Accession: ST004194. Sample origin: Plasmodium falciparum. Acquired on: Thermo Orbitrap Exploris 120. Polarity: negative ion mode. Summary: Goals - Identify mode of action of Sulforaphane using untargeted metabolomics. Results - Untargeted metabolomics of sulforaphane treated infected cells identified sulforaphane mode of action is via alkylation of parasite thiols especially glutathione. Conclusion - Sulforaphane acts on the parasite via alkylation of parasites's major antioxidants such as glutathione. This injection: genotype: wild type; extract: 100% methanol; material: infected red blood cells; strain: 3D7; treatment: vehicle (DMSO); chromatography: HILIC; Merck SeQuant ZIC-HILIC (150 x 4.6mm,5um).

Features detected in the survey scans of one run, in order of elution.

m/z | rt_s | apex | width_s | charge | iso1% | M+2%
576.316 | 598 | 1.9e5 | 58 | - | - | -
307.041 | 598 | 1.1e5 | 35 | - | - | -
567.271 | 598 | 8.7e4 | 15 | - | - | -
431.153 | 598 | 6.4e4 | 14 | - | - | -
594.202 | 599 | 9.1e4 | 14 | - | - | -
647.242 | 599 | 9.0e4 | 15 | - | - | -
122.976 | 600 | 2.3e5 | 61 | - | - | -
306.048 | 600 | 2.2e5 | 37 | 1 | 15 | -
368.077 | 600 | 1.6e5 | 16 | - | - | -
405.096 | 601 | 1.1e5 | 13 | - | - | -
201.088 | 601 | 7.1e4 | 15 | - | - | -
232.094 | 602 | 3.5e5 | 21 | - | - | -
301.152 | 602 | 6.9e4 | 13 | - | - | -
364.118 | 603 | 2.8e5 | 14 | - | - | -
588.370 | 603 | 1.3e5 | 16 | - | - | -
93.020 | 603 | 7.1e4 | 5 | - | - | -
487.252 | 604 | 2.5e5 | 12 | - | - | -
326.119 | 604 | 1.8e5 | 14 | - | - | -
376.136 | 605 | 7.4e5 | 16 | - | - | -
385.110 | 605 | 8.0e4 | 15 | - | - | -
587.366 | 606 | 4.2e5 | 16 | - | - | -
617.356 | 606 | 2.4e5 | 33 | - | - | -
229.083 | 606 | 1.2e5 | 27 | - | - | -
616.374 | 606 | 1.0e5 | 10 | - | - | -
413.136 | 606 | 7.0e4 | 13 | - | - | -
202.049 | 607 | 2.6e5 | 12 | 1 | 11 | -
93.020 | 607 | 7.1e4 | 8 | - | - | -
354.032 | 607 | 6.4e4 | 9 | - | - | -
391.154 | 608 | 5.7e5 | 12 | 1 | 18 | 5
858.570 | 608 | 1.3e5 | 11 | 1 | 41 | -
164.039 | 609 | 2.0e5 | 13 | - | - | -
383.122 | 609 | 1.1e5 | 10 | - | - | -
288.120 | 609 | 1.0e5 | 15 | - | - | -
263.071 | 609 | 7.8e4 | 16 | - | - | -
352.082 | 609 | 6.8e4 | 13 | - | - | -
191.056 | 610 | 6.8e5 | 16 | 1 | 7 | -
631.393 | 610 | 5.9e5 | 14 | 1 | 33 | -
329.124 | 610 | 1.4e5 | 46 | - | - | -
244.167 | 611 | 5.5e5 | 12 | 1 | 11 | -
134.895 | 611 | 1.5e5 | 7 | - | - | -
